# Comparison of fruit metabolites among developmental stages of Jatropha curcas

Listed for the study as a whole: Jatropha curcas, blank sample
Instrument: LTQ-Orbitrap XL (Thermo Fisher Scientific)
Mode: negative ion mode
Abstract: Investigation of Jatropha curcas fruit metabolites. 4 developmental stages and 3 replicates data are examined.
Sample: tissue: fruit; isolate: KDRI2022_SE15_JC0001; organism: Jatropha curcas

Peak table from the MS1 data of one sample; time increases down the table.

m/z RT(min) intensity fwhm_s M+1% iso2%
950.089 18.12 2.2e5 10 52 -
491.176 18.12 2.2e5 9 - -
445.098 18.12 2.0e5 10 - -
357.119 18.12 2.0e5 7 - -
461.166 18.12 1.5e5 10 - -
816.190 18.15 6.5e5 10 101 -
601.119 18.15 4.5e5 9 28 -
967.742 18.15 3.2e5 7 97 -
638.046 18.15 2.2e5 9 55 -
732.062 18.15 2.2e5 19 68 -
1277.100 18.15 2.0e5 9 57 20
646.044 18.15 1.9e5 12 43 -
811.175 18.15 1.7e5 10 89 -
1084.265 18.18 6.5e5 7 124 -
903.171 18.18 1.6e5 7 92 -
417.139 18.18 1.6e5 9 - -
387.166 18.21 9.9e5 7 15 -
881.213 18.21 2.9e5 8 43 -
1375.846 18.21 2.6e5 7 - -
199.061 18.21 2.2e5 10 - -
477.049 18.21 2.1e5 8 45 -
955.104 18.21 1.9e5 10 56 -
1376.347 18.21 1.8e5 7 - -
969.323 18.21 1.7e5 8 - -
491.119 18.21 1.6e5 12 26 -
1155.789 18.21 1.3e5 9 73 -
930.260 18.24 6.1e5 13 51 14
1305.350 18.24 4.8e5 7 90 29
617.127 18.24 4.8e5 12 25 29
769.197 18.24 4.3e5 7 38 -
801.120 18.24 3.3e5 13 43 56
1125.089 18.24 3.1e5 8 62 27
1072.302 18.24 2.4e5 10 57 -
937.218 18.24 2.4e5 10 105 -
484.038 18.24 1.8e5 10 31 -
969.084 18.24 1.7e5 12 37 -
943.161 18.24 1.7e5 8 - -
1159.292 18.27 8.9e5 10 65 27
869.250 18.27 4.5e5 8 - -
926.243 18.27 2.7e5 10 40 -
581.130 18.27 2.4e5 10 45 -
735.155 18.27 2.2e5 15 53 -
644.146 18.27 1.8e5 10 25 -
1157.189 18.27 1.7e5 7 93 -
461.108 18.27 1.6e5 15 - -
406.165 18.27 1.4e5 7 - -
937.130 18.29 1.6e5 8 - -
864.102 18.29 1.5e5 7 - -
891.198 18.29 1.4e5 10 - -
907.250 18.32 7.7e5 7 38 16
463.181 18.32 7.3e5 8 19 -
1151.570 18.32 5.3e5 8 39 -
293.124 18.32 4.9e5 10 - -
566.025 18.32 4.7e5 10 40 -
738.081 18.32 3.1e5 8 74 -
674.202 18.32 2.3e5 8 - -
333.119 18.32 2.1e5 10 - -
557.020 18.32 1.5e5 8 57 -
1442.147 18.32 1.4e5 7 133 -
545.062 18.32 1.4e5 7 - -
526.020 18.32 1.4e5 13 44 -
791.203 18.35 1.1e6 8 37 -
716.067 18.35 8.2e5 10 79 -
421.171 18.35 4.0e5 7 - -
1133.058 18.35 2.5e5 10 39 -
598.033 18.35 1.5e5 10 - -
1433.142 18.38 5.2e5 10 66 34
528.099 18.38 2.3e5 15 29 -
501.080 18.40 1.0e6 17 21 25
814.213 18.40 8.6e5 18 44 10
167.035 18.40 6.3e5 15 - -
685.072 18.40 5.7e5 17 40 67
1331.308 18.40 3.2e5 8 66 -
287.077 18.40 3.1e5 15 - -
663.192 18.40 2.4e5 10 38 -
1008.133 18.40 2.3e5 8 123 -
1135.576 18.40 1.8e5 8 - -
197.045 18.40 1.6e5 10 - -
900.068 18.40 1.6e5 10 70 -
235.025 18.40 1.5e5 15 - -
375.072 18.40 1.5e5 15 - -
559.036 18.43 7.6e5 11 47 -
919.250 18.43 7.2e5 11 42 13
744.081 18.43 3.6e5 13 73 -
1115.179 18.43 2.8e5 13 49 31
870.258 18.43 2.6e5 23 35 -
520.109 18.43 2.1e5 11 - -
465.093 18.43 1.6e5 17 - -
465.117 18.43 1.5e5 13 - -
427.181 18.43 1.4e5 8 - -
739.245 18.46 7.7e5 8 41 -
1203.297 18.46 7.4e5 8 63 29
728.086 18.46 5.3e5 8 63 -
1269.314 18.46 2.6e5 8 63 -
557.062 18.46 2.4e5 10 26 64
770.195 18.46 1.6e5 7 - -
987.167 18.48 9.4e5 10 60 17
686.202 18.48 6.2e5 10 40 -
690.203 18.48 4.6e5 10 32 -
1106.268 18.48 2.8e5 8 119 -
662.130 18.48 2.6e5 7 66 -
725.266 18.48 2.5e5 7 - -
191.056 18.48 2.0e5 13 - -
506.142 18.48 1.8e5 7 - -
173.045 18.48 1.8e5 10 - -
853.276 18.48 1.6e5 8 - -
517.156 18.48 1.4e5 7 - -
631.057 18.51 8.6e5 17 28 5
1277.101 18.51 8.0e5 8 50 18
937.218 18.51 7.9e5 13 88 -
807.097 18.51 2.8e5 7 59 -
960.221 18.51 1.6e5 10 87 -
638.046 18.54 8.9e5 10 57 -
654.041 18.54 8.6e5 8 55 -
1309.090 18.54 2.0e5 10 61 -
1073.073 18.54 1.8e5 17 46 -
513.161 18.54 1.8e5 7 - -
947.245 18.54 1.5e5 8 61 -
406.165 18.54 1.4e5 7 - -
745.177 18.54 1.4e5 7 67 -
175.061 18.57 9.2e5 10 9 -
576.126 18.57 8.8e5 8 58 -
643.177 18.57 5.9e5 8 32 -
641.171 18.57 3.4e5 8 27 -
955.152 18.57 2.7e5 8 56 -
361.150 18.57 2.7e5 8 - -
655.151 18.60 5.6e5 12 26 6
915.231 18.60 2.6e5 10 - -
189.067 18.60 1.7e5 8 - -
654.187 18.60 1.5e5 8 38 -
793.187 18.62 4.5e5 10 79 -
720.158 18.62 3.8e5 10 79 -
693.250 18.62 1.8e5 7 - -
658.188 18.65 9.6e5 7 32 -
611.161 18.65 8.9e5 10 31 -
1081.250 18.65 6.6e5 10 132 -
385.114 18.65 2.9e5 9 - -
734.223 18.65 1.8e5 7 - -
395.192 18.68 1.1e6 7 16 -
422.160 18.68 9.5e5 17 18 4
388.080 18.68 5.7e5 14 16 32
773.083 18.68 3.6e5 12 32 -
740.276 18.68 3.3e5 10 37 -
751.220 18.68 3.1e5 10 - -
572.072 18.71 6.8e5 12 28 68
443.082 18.71 4.6e5 9 - -
455.061 18.71 3.1e5 10 37 -
405.103 18.71 2.8e5 9 - -
891.198 18.71 2.4e5 10 56 -
293.124 18.71 1.9e5 12 - -
867.203 18.71 1.9e5 10 - -
317.041 18.71 1.6e5 12 - -
415.099 18.71 1.4e5 14 - -
701.213 18.74 1.2e6 12 32 8
705.214 18.74 5.1e5 10 29 -
593.129 18.74 3.8e5 12 37 -
391.124 18.74 3.5e5 9 - -
1145.686 18.74 2.8e5 25 - -
863.209 18.74 2.8e5 9 39 -
306.076 18.74 2.6e5 9 - -
232.061 18.74 2.5e5 12 17 -
333.119 18.74 2.3e5 10 - -
671.065 18.74 2.2e5 10 36 -
911.203 18.74 1.7e5 9 45 -
757.260 18.74 1.6e5 10 28 -
172.040 18.74 1.4e5 15 - -
190.051 18.77 1.0e6 12 - -
191.035 18.77 3.6e5 9 - -
702.197 18.77 2.7e5 9 - -
449.108 18.77 2.0e5 7 - -
759.086 18.77 2.0e5 9 95 -
639.156 18.80 8.4e5 9 31 -
593.150 18.80 6.5e5 7 31 -
697.211 18.80 3.6e5 24 - -
568.071 18.80 3.6e5 25 - -
1103.084 18.80 2.7e5 18 52 18
401.145 18.80 1.8e5 15 - -
573.056 18.80 1.7e5 9 - -
389.064 18.80 1.6e5 9 - -
582.038 18.83 7.9e5 13 52 -
477.048 18.83 7.1e5 12 45 -
1147.074 18.83 4.1e5 17 50 21
551.038 18.83 3.5e5 15 62 -
1225.282 18.83 2.2e5 10 122 -
659.172 18.83 2.0e5 5 38 -
816.519 18.83 1.7e5 7 81 -
692.094 18.83 1.6e5 12 103 -
1165.586 18.83 1.4e5 12 44 -
955.104 18.85 9.0e5 8 46 15
573.033 18.85 6.8e5 12 44 -
565.155 18.85 6.0e5 12 31 -
189.067 18.85 1.7e5 10 - -
642.182 18.85 1.5e5 13 - -
465.020 18.88 1.6e5 15 - -
928.243 18.91 7.9e5 10 43 12
615.111 18.91 7.1e5 10 31 34
799.104 18.91 6.0e5 10 39 56
447.150 18.91 5.2e5 10 19 -
405.103 18.91 5.0e5 8 18 -
1205.282 18.91 3.2e5 6 - -
642.130 18.91 2.2e5 10 23 -
649.155 18.91 2.1e5 8 40 -
655.150 18.91 2.0e5 8 - -
1129.063 18.91 1.6e5 21 53 -
1162.182 18.91 1.5e5 8 126 -
580.122 18.91 1.4e5 13 - -
625.140 18.93 1.2e6 13 29 6
1449.357 18.93 2.4e5 8 111 45
649.176 18.93 2.4e5 8 53 -
691.223 18.93 1.6e5 6 - -
319.139 18.96 5.7e5 10 - -
967.307 18.96 2.4e5 10 55 -
1449.855 18.96 2.0e5 8 129 -
899.282 18.96 2.0e5 8 45 -
1304.321 18.96 1.7e5 6 138 -
1424.770 18.96 1.4e5 8 - -
387.165 18.99 9.0e5 10 21 -
677.244 18.99 8.3e5 8 46 -
609.218 18.99 5.2e5 8 28 -
427.181 18.99 4.8e5 10 25 -
1011.255 18.99 4.8e5 13 66 -
615.126 18.99 4.1e5 8 31 35
1399.174 18.99 2.3e5 8 62 -
1279.735 18.99 2.3e5 6 - -
671.255 18.99 2.3e5 10 39 -
905.190 18.99 1.7e5 8 41 93
1280.232 18.99 1.5e5 6 - -
221.082 18.99 1.4e5 10 - -
1159.782 18.99 1.3e5 6 - -
325.048 19.01 1.1e6 8 13 25
245.082 19.01 5.2e5 11 12 -
352.067 19.01 4.1e5 10 - -
554.043 19.01 3.9e5 13 62 -
928.260 19.01 3.8e5 7 53 -
379.067 19.01 1.9e5 10 - -
513.035 19.01 1.5e5 13 - -
989.162 19.01 1.5e5 7 - -
865.197 19.04 3.9e5 7 74 -
325.092 19.04 2.8e5 8 - -
969.083 19.04 1.6e5 15 58 -
815.094 19.04 1.5e5 8 - -
720.158 19.07 1.2e6 7 76 -
577.134 19.07 7.2e5 8 35 -
817.203 19.07 4.8e5 7 42 -
987.095 19.07 4.8e5 12 49 19
657.181 19.07 4.2e5 7 31 -
1441.323 19.07 2.9e5 8 81 -
938.226 19.07 2.9e5 7 93 -
421.165 19.07 2.5e5 8 - -
1074.317 19.07 1.6e5 8 - -
771.198 19.07 1.4e5 8 - -
1015.271 19.10 1.2e6 8 56 16
1013.269 19.10 2.5e5 8 59 -
1161.345 19.10 2.4e5 7 68 -
237.044 19.10 1.7e5 8 - -
786.246 19.10 1.6e5 13 - -
1156.796 19.10 1.5e5 7 - -
481.115 19.12 1.7e5 10 - -
673.180 19.12 1.6e5 7 - -
193.051 19.12 1.6e5 11 - -
525.160 19.12 1.4e5 11 - -
498.124 19.15 1.2e6 10 23 -
1307.903 19.15 1.1e6 7 - -
907.242 19.15 8.8e5 8 46 28
271.061 19.15 7.8e5 11 12 -
1220.375 19.15 5.1e5 11 70 28
1239.375 19.15 4.7e5 7 71 27
525.124 19.15 3.9e5 11 22 -
297.098 19.15 2.9e5 10 - -
659.092 19.15 2.0e5 13 32 -
569.150 19.15 1.3e5 8 - -
623.197 19.18 4.4e5 10 30 -
823.302 19.18 4.4e5 10 50 10
1091.235 19.18 3.7e5 8 54 58
125.024 19.18 3.3e5 13 - -
305.070 19.18 2.9e5 10 - -
481.146 19.18 2.9e5 13 - -
1136.227 19.18 2.5e5 7 107 -
741.205 19.18 2.4e5 8 - -
435.139 19.18 2.1e5 11 - -
871.307 19.18 1.7e5 8 - -
1354.294 19.18 1.6e5 8 121 -
481.155 19.18 1.6e5 10 - -
435.117 19.21 3.9e5 10 31 -
1189.313 19.21 2.9e5 6 107 -
1129.237 19.21 2.9e5 8 96 -
1407.382 19.21 2.6e5 7 132 -
481.120 19.21 2.3e5 10 - -
893.213 19.21 2.2e5 6 47 -
1347.305 19.21 1.9e5 6 157 -
918.159 19.21 1.4e5 8 102 -
533.097 19.21 1.4e5 15 - -
457.077 19.23 3.4e5 8 28 -
482.022 19.23 2.7e5 8 32 -
911.169 19.23 1.8e5 6 75 -
595.166 19.23 1.5e5 14 - -
671.065 19.26 1.1e6 6 24 25
465.067 19.26 8.4e5 6 23 -
681.093 19.26 5.8e5 6 31 -
563.140 19.26 3.7e5 8 27 -
317.040 19.26 3.6e5 8 - -
984.197 19.26 3.6e5 8 50 -
1011.148 19.26 3.3e5 6 83 -
855.058 19.26 3.0e5 8 46 54
1387.711 19.26 2.4e5 8 270 -
698.084 19.26 2.1e5 6 - -
321.025 19.26 1.9e5 26 - -
901.276 19.26 1.5e5 6 - -
1387.210 19.28 9.9e5 8 66 25
511.145 19.28 5.2e5 8 29 -
1487.692 19.28 3.8e5 6 40 -
465.140 19.28 3.8e5 6 - -
1488.194 19.28 3.1e5 5 - -
773.084 19.28 2.7e5 10 - -
1111.127 19.28 2.6e5 6 - -
1269.121 19.31 1.1e6 6 115 -
1169.142 19.31 6.6e5 8 137 -
371.098 19.31 2.8e5 6 - -
520.109 19.31 2.4e5 8 30 -
387.129 19.34 3.0e5 10 - -
951.007 19.34 2.9e5 13 59 -
864.189 19.34 2.5e5 12 147 -
951.144 19.34 2.0e5 12 61 -
476.537 19.34 1.8e5 17 - -
1126.631 19.34 1.8e5 12 - -
950.983 19.34 1.8e5 13 42 -
791.094 19.34 1.5e5 12 - -
950.997 19.39 2.8e5 12 45 -
951.169 19.39 2.0e5 10 45 -
1171.042 19.39 1.5e5 15 55 69
951.194 19.39 1.3e5 12 42 -
987.049 19.42 9.3e5 15 39 28
466.027 19.42 8.8e5 15 52 -
933.063 19.42 4.8e5 15 52 -
1125.627 19.42 2.1e5 15 143 -
325.092 19.45 3.7e5 18 20 -
937.218 19.45 1.8e5 12 93 -
1435.107 19.48 2.5e5 10 173 -
389.181 19.48 2.0e5 18 21 -
483.077 19.48 1.9e5 8 - -
497.093 19.48 1.8e5 13 26 -
452.030 19.48 1.5e5 18 57 -
959.071 19.51 6.4e5 15 92 -
405.103 19.51 4.6e5 10 13 -
363.166 19.51 3.2e5 8 - -
1204.637 19.51 1.4e5 8 110 -
1145.071 19.53 3.2e5 9 43 -
474.025 19.53 3.1e5 16 55 -
664.028 19.53 1.8e5 16 66 -
1109.149 19.53 1.8e5 9 50 -
1008.220 19.53 1.8e5 16 131 -
467.035 19.56 4.8e5 21 - -
469.265 19.56 4.4e5 9 18 -
949.057 19.56 4.2e5 14 62 -
967.570 19.56 2.6e5 11 - -
561.033 19.59 1.9e5 8 53 -
1348.133 19.59 1.7e5 13 134 -
1060.175 19.59 1.7e5 8 109 -
1427.145 19.59 1.6e5 8 180 -
572.032 19.59 1.5e5 16 68 -
1118.100 19.61 7.8e5 11 84 -
129.056 19.61 2.8e5 13 - -
671.065 19.61 2.5e5 13 - -
1011.255 19.61 2.3e5 10 65 29
1109.130 19.61 2.0e5 10 - -
463.051 19.64 3.8e5 10 19 -
672.158 19.64 2.8e5 8 70 -
649.155 19.64 2.6e5 8 76 -
169.014 19.64 2.3e5 39 - -
557.023 19.64 1.9e5 8 - -
720.158 19.64 1.7e5 11 110 -
1047.086 19.64 1.7e5 13 68 -
344.988 19.64 1.4e5 15 - -
1039.590 19.67 6.1e5 21 28 -
543.184 19.67 4.3e5 8 24 -
697.211 19.67 2.5e5 16 39 -
1145.116 19.67 2.0e5 13 52 -
385.113 19.69 7.5e5 8 16 -
1127.606 19.69 6.9e5 8 35 -
1040.092 19.69 3.3e5 21 22 -
467.537 19.69 2.4e5 18 32 -
547.239 19.69 2.1e5 8 - -
570.068 19.69 1.9e5 15 - -
672.120 19.69 1.5e5 13 - -
369.130 19.69 1.4e5 8 - -
427.181 19.72 3.6e5 12 14 -
487.181 19.72 1.8e5 8 - -
335.134 19.72 1.8e5 7 - -
557.140 19.72 1.6e5 15 37 -
525.124 19.72 1.6e5 8 - -
323.124 19.72 1.5e5 8 - -
661.049 19.75 7.1e5 8 59 -
394.107 19.75 4.2e5 22 - -
317.040 19.75 2.9e5 12 32 -
568.071 19.75 2.9e5 16 - -
379.161 19.75 2.4e5 7 - -
652.044 19.75 2.4e5 7 - -
1147.074 19.75 2.1e5 10 52 27
405.212 19.75 1.6e5 7 - -
585.218 19.75 1.4e5 7 - -
